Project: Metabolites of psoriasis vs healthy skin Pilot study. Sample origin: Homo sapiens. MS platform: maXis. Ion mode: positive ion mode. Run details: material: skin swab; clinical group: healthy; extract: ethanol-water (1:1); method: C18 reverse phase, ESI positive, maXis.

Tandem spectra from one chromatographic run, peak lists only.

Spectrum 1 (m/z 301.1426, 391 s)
[
97.1011	29
137.1347	24
140.0648	5
163.1449	21
184.0961	23
187.1267	19
189.1117	21
257.1453	31
265.2122	17
282.9659	22
283.9833	17
299.0627	16
301.1384	100
]

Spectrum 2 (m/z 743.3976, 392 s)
[
121.0711	19
151.1967	20
167.0298	18
185.1279	20
227.1259	28
259.0935	17
267.0673	19
313.3345	21
361.1921	18
369.1774	20
433.1395	17
483.3719	100
485.3744	19
523.3566	17
569.2915	22
569.3579	19
707.3459	23
727.4763	31
]

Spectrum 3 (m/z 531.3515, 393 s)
[
97.0952	55
141.0901	57
149.1003	58
171.1048	62
201.1502	67
227.1311	65
245.1399	94
253.0146	54
277.1340	57
295.1938	53
300.2567	55
327.2589	64
373.1758	63
496.3675	65
513.3389	72
522.2428	65
529.3494	56
529.8213	100
]

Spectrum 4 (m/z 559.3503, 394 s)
[
133.0933	31
149.1332	33
170.0907	32
171.1047	98
183.1477	29
187.1511	40
189.1112	100
193.1682	33
201.1680	33
227.1286	67
371.2405	100
397.2215	75
415.2399	77
416.2341	29
481.3405	37
499.3370	54
541.3322	67
542.3423	42
]

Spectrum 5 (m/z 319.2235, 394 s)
[
139.1111	12
142.9759	20
155.1082	22
160.0390	17
167.1428	18
199.1654	9
227.1258	16
259.0230	13
265.2574	17
281.2527	11
283.2705	14
300.1602	17
302.1231	15
302.2095	11
315.0892	18
317.2076	15
319.2270	100
]

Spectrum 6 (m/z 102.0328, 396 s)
[
79.0165	100
79.0660	45
88.0210	90
89.0252	25
97.0286	78
100.0577	55
]

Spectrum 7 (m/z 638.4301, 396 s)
[
101.0584	15
109.0982	13
111.0819	19
121.0952	16
183.1295	16
184.0737	100
189.0761	18
192.1390	16
211.1576	13
319.2137	18
425.3469	18
430.8668	14
456.2020	15
619.4271	14
621.4077	15
622.6075	14
635.4360	19
638.4385	31
]

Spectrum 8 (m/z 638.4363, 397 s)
[
107.0853	18
171.1218	27
184.0716	100
213.1064	27
308.2914	18
319.2211	18
324.3168	17
339.2563	17
415.2928	16
464.3441	17
484.1404	17
496.3413	17
509.2817	16
527.3300	18
538.3154	17
567.3535	17
636.3749	20
638.4382	33
]

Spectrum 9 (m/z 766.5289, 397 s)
[
131.0668	88
193.1380	81
209.1262	81
275.0038	73
283.0228	71
290.2318	81
319.2175	96
368.6544	68
410.2966	69
424.2820	71
431.2304	75
439.2554	77
445.0659	69
449.3792	92
523.3432	75
605.2798	68
749.4740	100
763.8392	75
]

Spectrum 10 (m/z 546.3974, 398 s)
[
133.1001	69
166.0984	49
175.0920	48
201.1314	50
211.0074	49
215.1862	60
216.1438	50
247.2121	67
263.1346	53
282.1704	50
350.1809	58
397.2226	56
485.3401	54
512.3320	53
515.3196	64
527.3140	48
529.3738	100
546.4016	76
]

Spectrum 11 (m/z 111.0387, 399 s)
[
78.9953	66
87.0022	70
88.0227	32
97.0262	100
98.0180	51
99.0144	72
100.0318	51
108.9446	14
109.0193	59
]

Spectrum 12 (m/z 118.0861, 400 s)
[
100.0199	11
104.0358	4
118.0857	100
]

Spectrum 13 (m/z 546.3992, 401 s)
[
127.9605	53
133.0847	49
149.1576	48
213.1643	52
222.1472	60
244.1542	61
245.1306	47
247.2036	64
281.2074	45
299.1864	53
389.2792	52
467.3300	74
468.3233	45
499.3454	48
528.0192	48
529.4317	50
530.3819	82
546.3995	100
]

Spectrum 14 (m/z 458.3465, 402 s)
[
81.8765	38
119.0823	35
171.1036	36
220.1047	39
258.1506	36
258.9945	62
267.2163	34
269.1996	39
269.2322	37
291.2318	37
299.2004	39
329.0958	39
348.1753	36
397.1714	36
411.3362	38
439.3554	43
441.3219	100
458.3432	55
]

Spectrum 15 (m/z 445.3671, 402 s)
[
95.0850	25
113.0961	23
147.1184	22
149.1382	22
175.0711	28
191.1100	29
201.1238	23
210.1537	30
241.1969	24
247.2706	25
269.2257	29
287.1988	42
313.2748	26
315.2378	34
385.1717	26
403.3080	23
439.2430	26
445.3706	100
]

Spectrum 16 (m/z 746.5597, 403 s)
[
111.0799	33
133.0979	35
177.1156	53
184.0746	34
188.0962	28
227.1251	33
239.1482	29
335.2405	29
349.2555	31
387.1967	32
392.0220	29
415.2371	29
430.2979	32
479.2842	29
488.2476	29
685.4015	32
729.5348	29
746.5640	100
]

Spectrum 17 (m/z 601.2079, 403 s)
[
133.0826	17
150.0623	13
177.1607	13
208.0697	15
217.1566	12
233.0839	24
235.1472	14
263.1608	13
383.2941	12
446.0944	15
455.4134	13
455.7613	13
471.2281	15
474.1022	12
480.1684	13
574.2931	13
586.3756	13
601.2048	100
]

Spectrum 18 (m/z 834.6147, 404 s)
[
139.1161	38
177.0840	34
177.1131	30
199.1013	35
224.1610	33
225.0101	31
227.0544	29
239.0900	36
257.1457	30
271.2685	37
309.2593	47
346.0126	35
399.4014	32
405.2070	38
434.0674	36
480.3166	31
527.3945	30
834.6136	100
]

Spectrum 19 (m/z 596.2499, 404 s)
[
85.0841	20
121.8557	17
139.1583	16
149.0602	47
163.0755	100
164.1115	24
193.0874	46
194.0953	18
200.1546	17
221.1171	17
253.1409	18
273.1413	22
293.2167	22
342.1048	31
369.1359	23
399.1463	17
418.3006	18
486.2777	20
]

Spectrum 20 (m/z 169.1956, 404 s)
[
85.1000	100
86.1030	28
99.1175	49
100.9707	3
113.1348	33
127.1519	28
128.1497	19
141.0526	30
152.1027	16
]

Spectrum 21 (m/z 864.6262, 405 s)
[
117.0917	34
127.1478	24
133.0849	75
177.1143	45
178.1090	25
213.2195	30
221.1380	28
243.1055	28
281.2162	26
293.2128	29
465.3210	27
521.3846	26
565.3850	24
662.6721	28
755.3683	26
825.5221	31
861.5287	36
864.6223	100
]

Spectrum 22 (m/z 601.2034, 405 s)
[
95.0473	13
133.0856	20
134.0936	15
150.0597	14
187.0750	13
217.1241	11
219.1353	11
222.1502	13
227.1319	15
233.0724	12
233.1696	14
281.2429	16
381.0925	25
385.2420	11
415.2527	18
437.2243	14
480.1707	12
601.2040	100
]

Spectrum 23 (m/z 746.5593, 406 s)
[
125.0982	32
133.0840	35
151.1085	32
171.1007	46
177.1085	35
216.1320	42
247.0983	33
253.1820	36
267.1353	41
271.1827	35
433.1846	30
455.3529	45
554.8130	32
583.4222	34
694.4390	32
731.5485	33
744.4647	47
746.5630	100
]

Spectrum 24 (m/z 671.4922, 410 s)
[
137.1300	50
147.0781	54
161.1324	50
215.1084	54
261.1261	53
267.1711	53
302.2821	56
331.2194	52
351.1898	51
415.2924	54
469.3535	53
484.3061	100
541.4189	53
637.4119	57
657.4496	55
668.8116	56
669.4279	77
671.5002	86
]

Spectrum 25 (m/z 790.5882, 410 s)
[
89.0759	25
113.1299	23
134.0881	22
135.1214	28
177.1113	22
179.1265	22
234.1753	30
309.2448	23
320.0418	24
356.2071	22
368.1810	22
401.2383	23
517.3795	22
591.6962	21
633.3480	23
774.5510	23
787.4495	33
790.5862	100
]

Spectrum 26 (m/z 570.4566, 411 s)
[
89.0613	12
133.0877	34
195.1350	9
221.1439	9
221.1735	10
255.2266	9
283.1866	10
307.0847	10
315.2800	10
371.2352	21
425.6546	11
433.2015	12
491.2609	10
551.4893	9
553.4307	36
557.1948	9
567.3542	11
570.4593	100
]

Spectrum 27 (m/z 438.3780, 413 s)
[
89.0590	16
125.0983	20
133.0882	52
143.1115	18
159.1100	17
177.1145	39
227.1798	18
239.1500	26
271.2811	17
294.1974	21
315.2893	20
326.7268	18
335.7865	17
375.3102	17
406.2514	21
421.3522	100
422.3579	22
438.3789	34
]

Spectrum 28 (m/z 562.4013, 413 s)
[
113.0918	14
125.0960	14
133.0863	15
214.1639	13
227.1319	15
245.1434	14
255.2488	17
313.2746	13
389.2321	14
411.1988	14
485.3086	14
493.5503	16
507.3723	14
542.4325	13
551.3911	13
554.3219	15
559.4306	22
562.3962	100
]

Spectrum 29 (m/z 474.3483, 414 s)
[
93.0674	8
165.1290	9
183.2179	8
191.1870	8
192.1833	8
202.0178	8
228.1098	8
231.0527	11
319.0720	8
324.9759	9
329.1607	11
385.2617	9
411.7153	10
420.2908	7
430.9993	8
441.3412	8
471.3568	7
474.3505	100
]

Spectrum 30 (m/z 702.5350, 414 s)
[
81.0690	19
95.0881	18
133.0918	17
155.1133	20
175.0738	17
177.1133	18
183.2126	19
205.1436	18
210.1422	19
221.1411	27
273.1870	19
286.3570	21
356.1887	18
468.3366	20
507.2694	18
685.5150	21
699.4396	24
702.5321	100
]

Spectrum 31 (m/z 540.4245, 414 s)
[
97.1090	22
111.1197	26
123.1141	36
127.1210	29
131.0805	20
147.1169	24
161.1351	20
221.1382	26
245.1401	34
263.0897	22
283.2610	23
340.3181	47
395.2325	20
480.9046	21
508.3670	21
529.2537	22
538.3635	26
540.4277	100
]

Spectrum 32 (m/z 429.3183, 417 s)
[
119.0845	27
139.8462	32
140.0814	24
187.0289	27
223.1351	36
232.1266	28
245.0685	26
258.1570	24
271.1569	24
297.2401	24
299.1488	28
359.7995	33
377.1845	34
414.2038	24
427.2112	100
427.2928	28
427.3651	26
429.3211	33
]

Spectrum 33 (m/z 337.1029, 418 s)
[
107.0832	30
127.1143	35
133.0874	38
158.9647	18
175.1501	27
196.1223	3
202.1055	7
219.8748	38
251.0865	23
281.1232	21
294.2250	32
297.0998	29
297.2745	21
317.8517	18
318.3091	28
320.2912	29
323.2545	14
337.1066	100
]

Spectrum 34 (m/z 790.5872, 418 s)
[
133.0865	99
184.1286	53
245.0779	55
247.1675	50
299.1469	63
351.1716	52
366.2006	46
408.1052	47
423.3409	49
429.3337	50
503.2881	47
503.3460	59
637.3826	47
661.8389	59
687.3184	52
787.5693	49
788.4398	73
790.5794	100
]

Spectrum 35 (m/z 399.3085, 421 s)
[
107.0688	12
124.0799	11
130.0492	12
195.1184	8
205.0524	7
213.0803	8
239.0590	7
242.0715	10
249.1842	7
259.2473	9
271.2256	7
289.1288	6
309.2765	8
315.1672	10
319.1003	7
365.1855	4
383.3492	10
399.3043	100
]

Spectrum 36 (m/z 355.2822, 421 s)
[
100.0638	34
121.1040	44
159.0900	29
165.1648	28
174.9896	27
221.2180	33
247.0924	28
288.9193	24
303.1194	21
313.2859	28
314.2926	34
331.3041	31
332.1864	29
332.8788	25
337.2126	18
338.3393	57
339.3516	20
355.2862	100
]

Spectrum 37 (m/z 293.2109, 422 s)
[
94.9505	17
99.0798	29
111.0798	100
137.1347	87
160.0568	59
195.0851	51
210.1133	44
231.0556	68
262.1135	61
275.2477	51
]

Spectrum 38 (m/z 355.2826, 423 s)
[
115.0870	17
121.0624	11
129.0536	9
139.1488	8
177.1076	10
179.1879	10
201.1597	9
223.1707	9
273.1311	11
314.2662	8
321.2452	10
331.1907	9
331.3014	12
337.2746	11
338.3475	16
338.3842	10
349.3075	11
355.2844	100
]

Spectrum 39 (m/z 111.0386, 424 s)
[
79.0227	100
87.0055	67
90.0052	60
97.0267	56
99.0165	82
100.0359	70
108.9821	18
109.0220	82
]

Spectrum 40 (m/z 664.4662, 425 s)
[
143.1069	40
147.1204	40
189.1173	38
190.1631	39
195.1212	35
217.1858	41
233.0757	37
259.1321	36
367.1865	52
425.2202	36
433.1563	38
439.3138	51
468.3151	50
494.7395	39
510.3232	36
553.3540	36
564.7806	36
664.4655	100
]

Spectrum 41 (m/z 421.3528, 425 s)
[
128.1608	67
136.9253	57
137.0789	58
190.9532	58
205.1123	60
221.0318	55
239.1485	58
240.1546	54
293.7035	73
299.2486	64
313.2738	80
317.2458	60
377.1614	65
385.3788	61
387.3070	100
403.3013	90
403.3321	61
411.2476	57
]

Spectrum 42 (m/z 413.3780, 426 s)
[
135.0014	19
145.1016	16
160.1147	16
165.1648	16
183.1453	19
201.1316	15
213.1616	15
219.1796	21
247.1362	15
254.1989	15
262.2617	14
312.2062	14
341.3174	18
354.3303	16
364.7374	18
376.3203	15
395.3705	35
413.3821	100
]

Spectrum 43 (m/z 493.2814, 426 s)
[
120.0889	11
153.0701	10
177.1130	10
197.0867	11
210.0846	12
232.9907	10
285.2177	12
289.2134	13
295.1429	11
297.0140	11
391.3444	11
413.3250	100
414.3277	31
415.3361	19
461.3546	12
475.6918	12
491.3381	16
493.2887	15
]

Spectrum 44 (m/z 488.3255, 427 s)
[
145.0995	42
153.0971	52
176.9595	57
177.1079	54
197.1090	44
221.1914	56
255.2078	47
275.2017	43
291.2682	41
305.2310	47
391.3400	100
408.3791	48
438.3560	48
447.1948	43
471.3123	48
471.4868	43
486.2905	52
486.3256	44
]

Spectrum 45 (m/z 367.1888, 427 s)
[
95.0881	12
114.0581	15
117.0927	18
142.9437	48
175.1474	18
187.1458	15
191.2006	13
204.9841	12
227.1320	17
243.0993	17
278.1544	18
290.3164	17
311.2584	14
324.3311	18
349.3223	13
357.2323	15
365.1321	14
367.1909	100
]

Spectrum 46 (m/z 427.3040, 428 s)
[
114.0877	25
138.1376	25
161.1123	24
165.0983	24
169.0968	25
173.0803	32
179.0708	27
236.1693	20
267.1973	25
281.1397	22
311.2987	46
367.1901	20
369.1966	23
390.3116	20
408.2093	23
408.3258	23
425.1422	21
427.3025	100
]

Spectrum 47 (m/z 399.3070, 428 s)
[
107.0688	17
127.0761	21
143.1116	18
155.9389	23
184.0719	16
190.9506	20
289.1592	15
311.2905	17
329.3265	18
332.2008	16
335.3133	23
366.3792	18
371.2468	19
381.3152	17
382.3213	20
397.1979	23
397.2505	20
399.3077	100
]

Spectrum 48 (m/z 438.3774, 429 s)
[
89.0590	28
101.0604	25
133.0851	23
177.1125	42
183.2070	22
186.1381	25
193.2014	27
209.1633	21
225.1230	21
238.2174	22
241.1535	21
271.2592	30
303.1226	26
367.1975	21
381.2955	22
397.1960	49
421.3532	100
422.3535	30
]

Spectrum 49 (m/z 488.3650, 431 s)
[
121.0996	35
125.0605	26
134.0882	26
184.0718	29
192.0730	29
199.1235	25
203.1750	30
281.1830	24
291.2690	25
325.2374	26
345.1548	32
367.3349	29
377.6903	25
415.2765	25
437.3076	36
443.1721	30
452.3338	31
488.3660	100
]

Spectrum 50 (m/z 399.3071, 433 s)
[
109.0672	23
139.1371	22
170.1117	20
199.2498	21
215.1194	17
225.0606	21
227.1231	15
253.2172	20
287.0773	15
292.3082	16
298.2349	15
304.7206	16
311.2954	100
312.2896	24
320.2555	18
356.1549	15
397.3956	16
399.3051	41
]

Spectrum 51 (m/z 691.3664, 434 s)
[
101.0625	10
161.1325	10
213.1644	9
239.0844	11
279.0403	10
283.0863	9
299.1968	13
329.2543	9
368.0019	9
416.2372	11
453.3575	9
571.4176	17
590.4287	15
657.3863	10
666.8855	9
689.3049	11
689.4202	14
691.3687	100
]

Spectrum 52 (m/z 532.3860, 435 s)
[
95.0473	15
99.0442	15
169.0528	18
227.1260	14
233.1241	18
234.9976	14
245.1362	15
261.1456	20
272.1627	16
307.1614	16
329.2111	15
384.2243	13
439.3136	16
497.3249	13
529.3404	16
530.3345	14
530.3654	20
532.3889	100
]

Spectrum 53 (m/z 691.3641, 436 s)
[
99.0481	6
109.0692	7
109.1019	9
216.1467	8
225.1051	6
227.1272	6
229.1376	6
247.1984	7
271.0912	8
350.2665	7
396.6997	7
503.3409	6
571.4100	20
590.4323	8
657.4318	7
689.4247	11
689.5362	7
691.3655	100
]

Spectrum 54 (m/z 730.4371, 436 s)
[
173.1613	25
207.1041	22
221.1586	25
231.1763	30
253.1853	26
265.2186	26
274.1437	22
298.1454	22
327.2804	22
359.2169	28
507.3674	23
583.3313	23
629.4916	28
633.4580	100
634.4589	76
677.4442	22
677.5025	22
711.7074	23
]

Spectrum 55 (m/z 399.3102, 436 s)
[
142.9403	8
157.1027	9
170.9942	9
223.0488	10
228.1997	8
265.1312	8
279.2261	8
311.0162	10
311.2971	43
312.2972	15
330.8975	8
338.3376	12
341.3170	10
357.2096	7
379.0822	8
379.2990	7
382.3055	10
399.3082	100
]

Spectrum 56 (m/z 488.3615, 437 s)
[
111.0798	25
171.1164	25
190.0971	31
201.1201	29
217.2090	22
245.1554	21
253.1411	21
269.1830	21
297.1473	23
317.1570	23
334.2691	23
395.0306	22
422.4654	28
426.3109	23
439.2842	26
449.3366	24
486.3336	24
488.3618	100
]

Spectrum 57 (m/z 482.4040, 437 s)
[
133.0855	90
142.1003	39
181.1973	36
207.0356	70
223.0605	73
224.0625	88
225.0410	51
285.0095	37
297.0850	100
299.0621	48
301.0601	40
355.0696	39
372.1046	56
431.0982	39
441.3077	38
449.3555	49
465.3793	90
482.4074	73
]

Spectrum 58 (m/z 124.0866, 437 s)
[
105.9527	24
124.0898	100
]

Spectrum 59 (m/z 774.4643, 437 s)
[
178.0985	31
179.1107	32
252.1207	33
277.2103	34
283.1700	34
341.1997	28
395.2285	30
415.3009	34
433.3011	29
499.2331	32
522.2841	32
549.3535	32
617.3019	34
620.4224	31
677.4751	100
678.4861	62
733.0313	34
764.9768	30
]

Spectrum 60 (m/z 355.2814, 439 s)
[
93.0712	9
107.0504	11
159.1277	12
171.0595	8
190.0234	14
193.1022	11
225.1830	11
293.0328	12
295.2797	14
305.6724	14
313.2927	18
314.2892	9
321.2811	10
331.2200	13
331.3249	8
332.3079	9
332.3352	11
355.2831	100
]
